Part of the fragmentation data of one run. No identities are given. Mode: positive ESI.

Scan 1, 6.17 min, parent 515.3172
strong (>30%): 104.1072 459.2497 515.3221
medium (5-30%): 86.0944 176.9919 394.7990 513.2941 513.8155
weak (<5%): 146.9798 158.9988 260.9341 349.6866 496.3368 498.2538

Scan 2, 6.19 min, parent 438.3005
strong (>30%): 266.2849 438.2993
medium (5-30%): 155.0095 175.1183 285.2985 286.1492 395.2475
weak (<5%): 284.2954 332.2195 367.0811 380.3291 380.9822 399.0691 420.2890

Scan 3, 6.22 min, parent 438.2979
strong (>30%): 266.2852 438.3030
medium (5-30%): 98.9845 150.8481 155.0058 192.0642 199.1260 257.1014 267.2903 284.3019 285.2893 297.9969 365.0896 431.4818

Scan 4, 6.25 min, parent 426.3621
strong (>30%): 85.0276 424.3418 426.3604
medium (5-30%): 81.0716 303.1891 367.3001 424.2753
weak (<5%): 104.1066 183.1392 228.9794 241.1348 270.0862 303.1611 332.9134

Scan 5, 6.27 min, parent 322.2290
strong (>30%): 112.0292 217.1273 322.2287
medium (5-30%): 109.1007 121.0338 130.9967 149.0111 223.0491 285.2379 303.1843
weak (<5%): 81.0703 93.0227 285.1786 304.1823

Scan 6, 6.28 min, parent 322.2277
strong (>30%): 112.0276 217.1285 303.1838 322.2280
medium (5-30%): 121.0325 130.9987 149.0121 167.0231 223.0512 285.1756
weak (<5%): 95.0852 211.2040 218.1290 267.1638

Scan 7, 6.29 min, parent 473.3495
strong (>30%): 322.2268 322.7280
medium (5-30%): 95.0848 112.0277 121.0334 217.1289 223.0481 285.1706 303.1829 323.2290 324.2253 342.7432 359.2162 473.3525

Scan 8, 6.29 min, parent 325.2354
strong (>30%): 325.2361
medium (5-30%): 323.2535
weak (<5%): 81.0735 112.0299 181.1102 193.2042 200.2219 223.0607 265.2550 269.9085 283.2604 283.3065 289.1980 294.6834

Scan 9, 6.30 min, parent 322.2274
strong (>30%): 217.1278 322.2284
medium (5-30%): 112.0281 149.0119 157.1220 167.0240 217.0049 218.1305 223.0484 231.0859 283.2666 285.1753 303.1893 304.1940

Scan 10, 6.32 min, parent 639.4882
strong (>30%): 339.2214 357.2324 375.2403 639.4877
medium (5-30%): 321.2103 340.2243 341.2263 358.2352 376.2492
weak (<5%): 322.2133 337.1035 337.2380 339.1661 345.2390

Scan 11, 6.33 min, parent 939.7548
strong (>30%): 339.2214 357.2317 639.4879 640.4904
medium (5-30%): 321.2104 340.2234 345.2379 358.2353 375.2425 641.4928
weak (<5%): 322.2144 376.2463 642.4923 643.4821

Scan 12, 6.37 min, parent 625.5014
strong (>30%): 323.2557 325.2354 622.0298
medium (5-30%): 322.2274 322.7271 324.2589 326.2388 472.3642 473.3512 473.8524 623.0294
weak (<5%): 217.1258 303.1842 472.8634

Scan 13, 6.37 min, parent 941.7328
strong (>30%): 339.2218 357.2318 639.4875 640.4921 641.4678
medium (5-30%): 321.2100 340.2251 345.2384 358.2343 375.2422 376.2453 642.4702
weak (<5%): 639.4049 643.4863

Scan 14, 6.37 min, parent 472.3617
strong (>30%): 322.2274 322.7313
medium (5-30%): 112.0285 149.0109 226.1346 285.1775 303.1836 323.2309 331.2307 339.2220 342.7352 359.2093
weak (<5%): 223.0485 321.2408

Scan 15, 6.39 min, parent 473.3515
strong (>30%): 322.2287 473.3478
medium (5-30%): 217.1273 223.0476 267.1690 285.1741 285.2422 303.1846 322.7299 323.2271 342.7408 357.2339 359.2102 377.2186

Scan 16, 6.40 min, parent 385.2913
strong (>30%): 303.1836 385.2881
medium (5-30%): 109.1021 137.0631 170.0558 272.0610 285.1815 290.1368 339.2185 355.2252 357.2254 358.2346 363.2470 375.2353

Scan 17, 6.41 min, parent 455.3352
strong (>30%): 455.3369
medium (5-30%): 83.0837 98.9836 117.0694 141.0323 276.1509 282.2823 313.2781 314.2824 380.2591 435.3320 436.2788 453.2983 453.8022

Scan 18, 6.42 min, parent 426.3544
strong (>30%): 85.0271 424.3469 426.3563
medium (5-30%): 144.1039 303.1833 339.2143 357.2307 358.2422 367.2840 368.2881 406.2953
weak (<5%): 339.1864 340.2241 377.6534

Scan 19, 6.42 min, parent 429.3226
strong (>30%): 85.0273 426.3594 427.3637 429.3261
medium (5-30%): 87.0294 109.0838 111.0799 229.1227 335.1929 336.2040 342.2125 367.2770 368.2840 406.9131

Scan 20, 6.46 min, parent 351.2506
strong (>30%): 351.2500
medium (5-30%): 288.8716 349.2668
weak (<5%): 135.0730 135.1137 140.1037 162.1122 230.1382 246.9880 249.0529 259.0778 283.1559 288.1544 349.7482

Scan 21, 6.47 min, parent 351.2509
strong (>30%): 351.2533
medium (5-30%): 123.0776 149.0229 150.0168 158.1548 184.0468 205.1696 230.1352 303.1210 321.9007 330.8802 348.7384 349.1866 349.2397

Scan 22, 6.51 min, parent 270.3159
strong (>30%): 270.3172
medium (5-30%): 163.1472 220.1220 239.1202 250.1378
weak (<5%): 134.9993 191.1771

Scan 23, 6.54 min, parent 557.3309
strong (>30%): 557.3298
medium (5-30%): 114.9217 129.0705 145.0414 165.0988 227.1195 270.3144 315.0942 370.3514 388.4707 464.2145 511.7037 514.7319 520.3396

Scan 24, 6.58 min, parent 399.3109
strong (>30%): 85.0276 399.3136
medium (5-30%): 150.0673 174.0740 213.1527 220.0211 263.9215 273.1152 331.0024 341.2645 352.0534 357.9998 383.2803 387.2758

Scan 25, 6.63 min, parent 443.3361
strong (>30%): 443.3345
medium (5-30%): 98.9856 144.0778 168.0621 188.9615 246.1877 283.1819 361.2754 410.7470 411.3734 425.2877 425.3286 425.7565 441.7870

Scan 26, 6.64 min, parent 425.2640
strong (>30%): 425.2671
medium (5-30%): 85.0267 144.1040 337.2045 367.2887
weak (<5%): 118.0871 181.1103 182.1679 242.1224 323.1290 368.3018 406.2674 423.2573 423.3338

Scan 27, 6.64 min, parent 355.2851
strong (>30%): 355.2852
medium (5-30%): 111.1102 121.0723 123.1203 137.1310 144.0994 161.1390 184.0715 208.0331 221.1204 263.2391 286.1384 327.7564 337.2757

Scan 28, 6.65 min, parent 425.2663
strong (>30%): 425.2679
weak (<5%): 85.0286 96.0902 144.1005 149.1384 180.0993 234.1027 337.2014 375.2615 398.2645 402.4842 422.7582 423.1343 423.2683

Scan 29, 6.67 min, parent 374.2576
strong (>30%): 374.2583
medium (5-30%): 112.0284 149.0134 206.1220 243.1449 337.2031
weak (<5%): 109.1031 131.0026 167.0228 197.1205 215.1326 245.2269 263.2383 338.2098

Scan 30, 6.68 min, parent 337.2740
strong (>30%): 337.2754
medium (5-30%): 83.0800 85.0628 109.0993 122.1050 250.1374 328.1140
weak (<5%): 97.0934 121.0987 139.1501 207.1751 214.1881 275.0844 294.1317

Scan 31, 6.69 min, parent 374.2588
strong (>30%): 374.2585
medium (5-30%): 95.0832 112.0294 123.1176 149.0106 167.0220 206.1288 223.0455 243.1413 263.2347 337.2037 337.2837 338.2091 355.2124

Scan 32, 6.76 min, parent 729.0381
strong (>30%): 374.2591 377.2664
medium (5-30%): 337.2054 374.7608 375.2616 378.2690 551.3976 551.9023
weak (<5%): 131.0030 243.1457 338.2086 355.2195 379.2714 552.4028

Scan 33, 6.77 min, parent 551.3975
strong (>30%): 337.2069 374.2580 374.7608
medium (5-30%): 197.1152 206.1224 338.2082 355.2168 375.2636 551.3998
weak (<5%): 109.1026 149.0167 319.1930 443.7470 549.4532

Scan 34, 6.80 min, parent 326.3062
strong (>30%): 326.3068
medium (5-30%): 122.0306 265.2552 308.3047 309.2405
weak (<5%): 88.0351 95.0863 97.0962 125.1411 135.1170 145.0458 185.0755 288.0819 307.3068

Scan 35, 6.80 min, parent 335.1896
strong (>30%): 96.0906 160.0687 165.0723 173.0254 225.0403 248.0637 278.1426 311.8082 313.2355 333.1562 335.1946
medium (5-30%): 181.0747 189.0055 197.1199

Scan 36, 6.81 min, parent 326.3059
strong (>30%): 326.3076
medium (5-30%): 97.0998 109.1003 121.1001 156.0658 161.1410 177.1630 233.0344 247.2403 308.2930 309.2765 310.3121 324.1855 324.2621

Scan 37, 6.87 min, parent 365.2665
strong (>30%): 365.2672
medium (5-30%): 102.0918 208.0509 277.1233 303.2346 307.1095 307.2541 319.1516 336.2961 339.1756 355.6562 357.2682 360.0065 360.1695

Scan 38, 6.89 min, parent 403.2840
strong (>30%): 403.2789
medium (5-30%): 86.0349 135.0000 189.1743 205.1255 219.1628 280.1730 327.1775 331.9690 342.2577 367.9875 389.7055 389.7586 401.2861

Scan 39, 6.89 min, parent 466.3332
strong (>30%): 294.3181 466.3306
medium (5-30%): 149.0926 173.0265 223.0639 239.1541 259.8362 312.3354 313.2771 322.2160 327.2842 362.2090 379.2920 450.3436

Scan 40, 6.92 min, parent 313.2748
strong (>30%): 313.2748
medium (5-30%): 95.0847 110.0649 125.1290 137.0544 137.1372 149.0575 168.1306 172.9528 217.0987 223.0923 227.2025 257.2534 311.2532

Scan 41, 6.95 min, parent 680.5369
strong (>30%): 353.2667
medium (5-30%): 350.2592 350.7613 354.2699 515.3984 515.9002
weak (<5%): 112.0280 223.0490 231.1437 331.2182 351.2603 516.4022

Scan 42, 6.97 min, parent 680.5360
strong (>30%): 353.2662
medium (5-30%): 231.1434 350.2581 350.7594 354.2690 515.4003 515.8990
weak (<5%): 112.0276 223.0491 313.2034 331.2152 351.2641 516.3981

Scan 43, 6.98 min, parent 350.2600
strong (>30%): 112.0284 223.0497 231.1426 331.2176 350.2587
medium (5-30%): 85.1022 95.0865 121.0291 131.0002 149.0110 175.0080 264.2669 314.2045 331.7255

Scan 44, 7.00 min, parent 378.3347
strong (>30%): 378.3357
medium (5-30%): 149.1325 226.0975 246.2361 311.1089 311.1851 312.1964 329.2018 330.1957 335.1811
weak (<5%): 166.0899 205.0979 213.9799 376.2816

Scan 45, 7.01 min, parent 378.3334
strong (>30%): 378.3374
medium (5-30%): 97.1076 118.0848 138.9970 151.1430 166.0887 192.9577 213.0837 271.2504 273.1372 331.2287 336.2321 358.7471 359.2399

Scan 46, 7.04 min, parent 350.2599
strong (>30%): 350.2578
medium (5-30%): 223.0454 239.2362 313.2011 313.2767 331.2150
weak (<5%): 103.0214 123.1130 231.1458 240.2413 295.1926 314.2772 331.1657 332.2296

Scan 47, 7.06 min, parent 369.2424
strong (>30%): 350.2574 350.7608
medium (5-30%): 81.0687 112.0298 131.0025 149.0146 231.1431 295.1949 313.2107 314.2080 331.2177 351.7655
weak (<5%): 85.1017 223.0501

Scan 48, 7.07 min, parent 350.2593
strong (>30%): 350.2594
medium (5-30%): 231.1444 239.2381 313.2025 313.2774 331.2119
weak (<5%): 95.0862 131.0005 149.0107 223.0531 314.2091 314.2800 331.2874 332.2200

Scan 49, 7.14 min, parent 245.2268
strong (>30%): 245.2269
medium (5-30%): 82.0736 107.0852 119.0873 123.1155 124.0856 125.0921 135.1170 147.1198 161.1318 163.1493 189.1622 201.1310 221.1483

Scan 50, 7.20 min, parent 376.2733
strong (>30%): 339.2223 376.2732
medium (5-30%): 112.0277 121.0309 135.1170 265.2680 339.1888 357.2286
weak (<5%): 93.0687 123.1223 203.7733 283.2668 321.2187 352.1986

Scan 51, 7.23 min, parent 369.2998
strong (>30%): 369.2961
medium (5-30%): 86.0557 124.0322 161.1316 181.1588 192.0309 208.2029 220.0374 310.1815 324.3327 327.2261 331.1918 354.2835 367.1991

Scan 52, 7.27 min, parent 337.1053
strong (>30%): 337.1067
medium (5-30%): 215.0385 335.1902
weak (<5%): 145.0192 159.0094 187.0429 191.0025 217.0379 220.8644 290.0831 330.0237 335.2484

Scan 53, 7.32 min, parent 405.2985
strong (>30%): 405.3005
medium (5-30%): 164.9258 264.2761 337.2068 338.1447 338.2222 399.3419
weak (<5%): 156.9995 232.0476 242.0628 242.9266 317.2724 355.2168 365.1187

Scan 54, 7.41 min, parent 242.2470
strong (>30%): 242.2485
medium (5-30%): 85.0993 127.1471 134.9956 224.2390
weak (<5%): 97.1046 203.0272

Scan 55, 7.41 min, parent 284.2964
strong (>30%): 284.2947
medium (5-30%): 85.0282 85.0996 135.1208 140.1098 166.9252 223.2167 233.2123 239.2435 242.0991 242.2490 243.1472 266.2554 282.2137

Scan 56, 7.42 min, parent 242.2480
strong (>30%): 242.2500
medium (5-30%): 130.9671 160.9479 162.9899 192.0491 196.9534 222.0395 224.2351

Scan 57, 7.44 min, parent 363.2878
strong (>30%): 363.2898
medium (5-30%): 109.1028 112.0390 226.9494 338.6541 341.8940 343.1662 345.0827 345.2607 361.2712

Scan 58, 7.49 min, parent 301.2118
strong (>30%): 301.2109
medium (5-30%): 257.2480 258.2482 259.2563 276.2633 277.2638
weak (<5%): 98.0661 109.0947 110.1042 111.0796 140.1573 166.1776 240.2410 251.8176

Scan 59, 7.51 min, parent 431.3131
strong (>30%): 431.3083
medium (5-30%): 85.1024 90.9781 93.0648 120.0795 166.0862 184.8907 191.0628 255.0849 260.2110 284.2447 288.8397 293.0435 429.3831

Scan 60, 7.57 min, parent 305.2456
strong (>30%): 305.2463
medium (5-30%): 81.0504 82.0721 89.0569 95.0856 123.1170 173.0572 173.0987 183.9687 204.8900 208.1752 209.8739 218.1524 258.0456

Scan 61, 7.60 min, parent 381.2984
strong (>30%): 381.2965
medium (5-30%): 131.0007 144.9935 170.9941 174.9868 189.0081 337.1719 338.3438 339.1852 341.1807 356.1944 357.1917 358.1906 379.2780

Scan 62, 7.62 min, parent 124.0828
strong (>30%): 124.0861
weak (<5%): 83.0583 84.0452 115.9677

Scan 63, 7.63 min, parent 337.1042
strong (>30%): 337.1052
medium (5-30%): 88.0404 335.2199
weak (<5%): 112.0639 116.0192 131.0002 134.9993 177.0146 183.0305 197.0891 302.2214 321.2889 335.1273 335.1635

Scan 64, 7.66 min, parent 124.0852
strong (>30%): 124.0869
medium (5-30%): 83.0561
weak (<5%): 115.9642 116.9754

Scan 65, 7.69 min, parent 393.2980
strong (>30%): 393.2950
medium (5-30%): 172.9874 337.0972 371.7679 373.2599 391.2024 391.3208
weak (<5%): 111.0843 137.0976 190.9614 235.1100 302.2414 328.2308 353.2397

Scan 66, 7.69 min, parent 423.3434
strong (>30%): 423.3456
medium (5-30%): 95.0866 123.0434 137.0371 158.9640 168.0304 351.2333 358.1411 421.2927 421.3237
weak (<5%): 108.9848 113.1339 298.2129 408.3831

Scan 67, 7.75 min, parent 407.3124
strong (>30%): 407.3114
medium (5-30%): 148.0036 171.0006 184.0754 191.0141 197.2300 297.2888 312.1004 361.1971 367.2437
weak (<5%): 81.0700 367.1819 375.1554 387.2650

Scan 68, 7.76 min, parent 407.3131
strong (>30%): 184.0723 407.3137
medium (5-30%): 109.0977 127.0861 140.0731 196.0693 219.0773 231.0980 346.9810 355.2754 361.2071 381.2246 390.3299 405.2049

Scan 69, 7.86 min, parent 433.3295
strong (>30%): 433.3327
medium (5-30%): 105.0689 184.8857 205.9299 223.9997 226.9476 245.0048 265.2448 321.8523 361.1761 362.8085 368.9210 408.9670 431.4437

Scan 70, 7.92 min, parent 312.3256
strong (>30%): 312.3291
medium (5-30%): 83.0828 88.0733 159.1185 174.0165 212.2433 242.2774 262.0650 270.2735 308.8925 310.3101
weak (<5%): 149.0581 169.0268 308.6858

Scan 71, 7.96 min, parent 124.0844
strong (>30%): 124.0870
weak (<5%): 83.0601 115.9504

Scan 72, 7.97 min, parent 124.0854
strong (>30%): 124.0872
weak (<5%): 84.0468 97.0793 112.0404 115.9646

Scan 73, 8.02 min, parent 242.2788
strong (>30%): 90.9757 120.9657 155.0363 172.0887 220.0833 225.1482

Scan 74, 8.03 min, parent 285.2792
strong (>30%): 285.2808
medium (5-30%): 89.0597 101.0582 103.0666 103.0868 121.0830 132.1076 143.0827 149.1204 157.1242 168.1445 233.8985 248.2253 281.8887

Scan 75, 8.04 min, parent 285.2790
strong (>30%): 285.2794
medium (5-30%): 79.0530 89.0604 97.0621 111.1163 210.9038 283.2386 283.2817
weak (<5%): 87.0466 90.9755 97.0991 111.0768 131.1066 216.2052

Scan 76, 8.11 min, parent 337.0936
strong (>30%): 298.3148
medium (5-30%): 86.0979 114.0889 125.1376 168.0089 173.0928 184.8902 220.1916 273.1622 295.1365 296.0689 318.3083 335.2210 335.3039

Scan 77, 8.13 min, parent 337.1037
strong (>30%): 298.3087 337.1058
weak (<5%): 124.9367 147.0003 178.1261 193.1869 204.8811 212.0999 296.3074 298.2604 299.3105 308.8856 317.2848 335.3068

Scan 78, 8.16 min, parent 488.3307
strong (>30%): 488.3353
medium (5-30%): 89.0604 155.0098 162.1114 300.8950 312.9323 313.2628 314.2827 408.2280 437.7618 442.8492 477.8285 486.2629 486.3319

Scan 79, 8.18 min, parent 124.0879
strong (>30%): 124.0865
weak (<5%): 83.0611

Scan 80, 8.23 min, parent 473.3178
strong (>30%): 249.0700 305.1315 361.1929 417.2544 473.3193
medium (5-30%): 173.0283 250.0672 305.0801 362.1935 418.2683 471.3324 471.3725
weak (<5%): 90.9763 402.9845

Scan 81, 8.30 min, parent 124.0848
strong (>30%): 124.0866
weak (<5%): 83.0602 116.9720

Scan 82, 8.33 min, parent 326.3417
strong (>30%): 326.3425
medium (5-30%): 87.0455 95.0833 158.9659 184.8921 185.0003 244.9032 261.8932 284.2975 284.8069 310.3147
weak (<5%): 263.8850 278.8504 280.8940

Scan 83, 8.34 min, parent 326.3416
strong (>30%): 284.2929 326.3424
medium (5-30%): 90.9474 115.9648 174.9595 184.8895 225.1218 233.9083 238.2569 261.8924 262.8930 279.9016 302.8303 305.1386

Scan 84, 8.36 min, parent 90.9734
strong (>30%): 88.0026 89.0022

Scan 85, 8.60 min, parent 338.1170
strong (>30%): 95.0485 137.1271 138.0514 168.1360 169.0447 169.1180 182.8986 184.8816 208.9108 209.0786 249.8748 265.2582 274.9233 321.3186

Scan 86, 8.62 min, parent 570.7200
strong (>30%): 140.0651 184.8881 200.9532 568.5616 570.7146
medium (5-30%): 101.0975 186.1045 190.9029 267.1746 283.2714 336.9308 346.1624 407.2194 514.2990

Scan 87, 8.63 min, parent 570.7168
strong (>30%): 570.7213
medium (5-30%): 80.0558 162.9996 186.1224 200.9533 234.1781 236.8471 282.2827 285.0586 295.8975 312.3272 448.7378 500.7764 568.5575

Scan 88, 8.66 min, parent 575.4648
strong (>30%): 575.4659
medium (5-30%): 90.9752 141.1638 183.0762 232.0828 232.1070 275.2135 283.2822 352.8047 438.9319 482.7511 573.3625 573.4349 573.5016

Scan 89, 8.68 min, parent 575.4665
strong (>30%): 81.0703 128.9513 173.0892 215.1519 232.0948 239.9938 321.2394 364.7897 420.7838 461.4967 503.2269 531.7372 573.4449 573.5015

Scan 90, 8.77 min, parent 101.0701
strong (>30%): 101.0708
medium (5-30%): 83.0862

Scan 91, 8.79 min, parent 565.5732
strong (>30%): 282.2781 310.3129
medium (5-30%): 90.9775 158.9685 226.9370 239.0822 281.0474 283.2852 284.8207 309.3320 311.0355 311.3139 317.1697 327.3390

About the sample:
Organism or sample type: Homo sapiens
MS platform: impact
Study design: Fecal metabolomics of healthy rural infants sampled repeatedly over a series of study visits in a legume supplementation study. The design supports comparing metabolite profiles across study days within the same infants.
Sample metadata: time: day 6; clinical group: healthy; method: C18 reverse phase, ESI positive, Maxis Impact HD; extract: ethanol-water (9:1); material: feces
Study: Malawi Legume Study
Keywords: Stool, metabolomics
Repository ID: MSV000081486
